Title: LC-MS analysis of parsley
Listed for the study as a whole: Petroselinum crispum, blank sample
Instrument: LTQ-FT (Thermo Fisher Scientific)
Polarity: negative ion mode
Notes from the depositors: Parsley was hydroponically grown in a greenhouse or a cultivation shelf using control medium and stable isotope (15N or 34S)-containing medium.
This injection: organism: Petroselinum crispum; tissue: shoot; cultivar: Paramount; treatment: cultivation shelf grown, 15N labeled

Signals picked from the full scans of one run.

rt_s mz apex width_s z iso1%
2700 368.5146 2.3e4 22 - -
2700 935.3397 2.1e4 24 - -
2700 1093.4734 2.1e4 22 - -
2700 345.4829 2.1e4 19 - -
2702 1175.3352 1.1e5 19 1 47
2702 705.1894 8.3e4 22 - -
2702 967.4269 7.9e4 66 - -
2702 939.2156 7.0e4 15 1 46
2702 1293.3429 6.9e4 22 1 73
2702 677.0244 6.3e4 66 - -
2702 995.3265 6.3e4 15 1 37
2702 518.4669 5.1e4 66 - -
2702 993.1965 5.0e4 20 - -
2702 472.1431 4.7e4 22 - -
2702 1281.3429 4.6e4 22 1 65
2702 881.1810 4.5e4 22 1 48
2702 939.3276 4.5e4 17 1 36
2702 1348.9401 4.1e4 59 - -
2702 482.1035 3.4e4 68 - -
2702 939.3504 3.2e4 17 - -
2702 482.4264 3.0e4 61 - -
2702 1005.4568 2.9e4 17 1 62
2702 939.3618 2.8e4 15 - -
2702 939.1792 2.8e4 15 1 70
2702 960.9733 2.6e4 63 - -
2702 934.1471 2.6e4 22 - -
2702 750.9920 2.3e4 53 - -
2702 1003.3676 2.1e4 24 - -
2702 939.1595 2.1e4 10 - -
2704 562.0761 7.8e4 66 - -
2704 516.9785 7.7e4 71 - -
2704 882.2097 7.5e4 24 1 49
2704 560.3272 6.7e4 66 - -
2704 481.1374 5.9e4 66 - -
2704 690.9417 5.8e4 32 - -
2704 552.7583 4.6e4 28 - -
2704 483.7223 4.2e4 66 - -
2704 479.8553 3.8e4 66 - -
2704 1019.3630 3.8e4 15 1 60
2704 1381.8647 3.7e4 22 - -
2704 1409.4307 3.4e4 13 - -
2704 345.4757 3.3e4 30 - -
2704 751.7761 3.2e4 61 - -
2704 502.5088 3.0e4 32 - -
2704 368.5066 2.7e4 22 - -
2704 325.1543 2.5e4 22 - -
2704 188.0615 2.4e4 13 - -
2704 881.1613 2.3e4 17 1 54
2704 425.1996 2.2e4 22 - -
2704 1062.4156 2.1e4 17 - -
2706 517.7216 1.0e5 64 - -
2706 562.9547 1.0e5 66 - -
2706 519.2144 9.8e4 67 - -
2706 1351.3865 9.1e4 17 1 67
2706 939.3176 7.5e4 20 1 46
2706 885.2484 7.3e4 19 1 16
2706 187.8607 5.6e4 15 - -
2706 563.8361 5.6e4 66 - -
2706 881.2684 5.3e4 24 1 48
2706 847.0714 5.1e4 68 - -
2706 963.2363 4.6e4 22 1 32
2706 846.0763 4.5e4 68 - -
2706 483.0735 4.4e4 66 - -
2706 1354.0136 3.9e4 64 - -
2706 845.0835 3.8e4 62 - -
2706 939.3391 3.7e4 20 1 43
2706 559.4569 3.7e4 68 - -
2706 961.3195 3.6e4 13 - -
2706 561.6379 3.4e4 64 - -
2706 841.1361 3.3e4 64 - -
2706 481.7810 3.3e4 66 - -
2706 1129.3292 3.0e4 20 - -
2706 480.4955 3.0e4 68 - -
2706 516.2373 2.9e4 65 - -
2706 450.5065 2.9e4 63 - -
2706 939.1847 2.6e4 9 1 73
2706 940.2174 2.6e4 11 1 63
2706 469.1518 2.3e4 15 - -
2706 559.8915 2.3e4 67 - -
2706 549.2194 2.2e4 36 - -
2706 520.9669 2.0e4 68 - -
2709 614.7428 9.1e4 66 - -
2709 1124.1282 7.2e4 67 - -
2709 829.2789 6.2e4 35 1 38
2709 673.2278 6.1e4 63 - -
2709 1127.6481 5.7e4 67 - -
2709 469.1447 4.8e4 22 - -
2709 1105.5005 3.6e4 41 - -
2709 992.1903 3.2e4 17 - -
2709 706.1927 2.7e4 22 - -
2709 931.2534 2.6e4 30 - -
2709 345.4780 2.5e4 26 - -
2709 939.1966 2.5e4 17 - -
2709 1118.8896 2.2e4 53 - -
2711 1165.2935 1.1e5 13 1 61
2711 1107.2500 4.9e4 11 1 49
2711 603.1574 4.8e4 19 - -
2711 937.3933 4.7e4 13 1 51
2711 759.2056 2.2e4 13 - -
2713 695.1469 7.3e4 11 - -
2713 817.2473 5.5e4 11 - -
2713 621.1467 5.2e4 11 - -
2713 933.3612 4.7e4 13 1 34
2713 1167.5122 2.7e4 17 - -
2715 1079.3592 7.2e4 11 1 61
2715 513.2554 4.4e4 13 - -
2715 1075.3323 4.0e4 7 - -
2715 904.3086 3.1e4 11 - -
2717 863.3202 1.2e5 9 1 41
2717 565.1563 8.9e4 9 1 29
2717 1229.2874 8.9e4 9 1 60
2717 387.1661 7.7e4 11 1 19
2717 431.1563 4.1e4 13 - -
2717 1017.2877 3.1e4 13 - -
2717 747.2361 2.8e4 11 - -
2717 368.5089 2.4e4 24 - -
2720 591.2655 5.3e4 11 - -
2720 489.1979 5.2e4 15 - -
2720 549.2558 5.0e4 11 - -
2720 1129.4164 2.9e4 38 - -
2720 1053.2742 2.6e4 9 - -
2720 975.2075 2.5e4 9 - -
2722 609.1332 1.0e5 9 1 14
2722 612.6512 8.2e4 68 - -
2722 1333.3423 7.3e4 11 2 123
2722 1120.6305 7.3e4 66 - -
2722 1129.7948 6.6e4 29 - -
2722 605.1878 6.6e4 24 1 41
2722 1122.3766 5.3e4 64 - -
2722 518.8404 4.7e4 66 - -
2722 615.7939 4.0e4 66 - -
2722 671.9713 3.7e4 61 - -
2722 1061.2984 3.4e4 13 - -
2722 518.0940 3.2e4 71 - -
2722 1108.2115 2.8e4 48 - -
2722 520.3397 2.7e4 64 - -
2722 611.6107 2.4e4 52 - -
2722 516.7313 2.0e4 70 - -
2724 962.2571 8.6e4 66 - -
2724 690.9302 4.1e4 9 - -
2724 560.7635 3.3e4 64 - -
2724 562.5151 3.2e4 64 - -
2724 517.3498 3.1e4 59 - -
2724 368.5012 2.2e4 13 - -
2726 1053.3483 9.3e4 18 1 62
2726 839.1764 4.4e4 61 - -
2726 563.1242 2.9e4 36 - -
2726 449.9438 2.3e4 42 - -
2726 1316.6779 2.3e4 22 - -
2726 564.2778 2.1e4 71 - -
2729 612.1536 5.2e4 40 - -
2729 1127.2178 3.8e4 26 1 55
2729 1343.9081 3.5e4 34 - -
2729 1316.3436 3.5e4 22 - -
2729 1155.4109 3.2e4 16 - -
2729 669.2407 3.1e4 15 - -
2729 1410.3002 3.0e4 20 - -
2729 520.2144 2.5e4 67 - -
2731 690.9692 4.5e4 18 - -
2731 1316.0098 3.9e4 25 - -
2731 667.1506 3.8e4 24 - -
2731 1023.2631 2.6e4 20 - -
2731 1261.5175 2.5e4 22 - -
2731 957.3257 2.5e4 9 1 58
2733 627.1311 1.1e5 20 1 35
2733 1163.2609 1.1e5 20 1 57
2733 847.2211 7.5e4 31 - -
2733 959.6932 7.1e4 66 - -
2733 563.1289 5.0e4 34 - -
2733 1125.8852 4.8e4 67 - -
2733 613.6952 4.0e4 58 - -
2733 1190.2819 3.3e4 24 1 109
2733 845.6901 2.8e4 30 - -
2735 561.2003 7.1e4 68 - -
2735 509.2240 6.7e4 18 - -
2735 748.6507 6.3e4 65 - -
2735 949.2267 4.5e4 18 1 46
2735 465.1979 4.5e4 13 - -
2735 674.4885 4.1e4 61 - -
2735 1409.8004 3.6e4 20 - -
2735 519.5889 3.3e4 64 2 73
2735 345.4822 3.0e4 29 - -
2735 609.1595 2.9e4 40 1 54
2735 921.2670 2.3e4 18 - -
2737 843.1052 1.1e5 68 - -
2737 690.9548 6.0e4 24 - -
2737 614.1828 6.0e4 37 - -
2737 453.1978 4.8e4 15 - -
2737 1105.5173 3.8e4 26 - -
2737 368.5119 3.1e4 15 - -
2737 840.1550 3.0e4 68 - -
2737 844.0936 2.4e4 55 - -
2739 552.7652 4.8e4 57 - -
2739 911.2527 4.7e4 15 - -
2739 417.1767 3.4e4 27 - -
2739 992.2451 3.1e4 9 - -
2739 841.4085 2.8e4 21 - -
2739 855.2878 2.3e4 21 - -
2739 448.2635 2.1e4 64 - -
2742 1037.3522 5.9e4 23 1 58
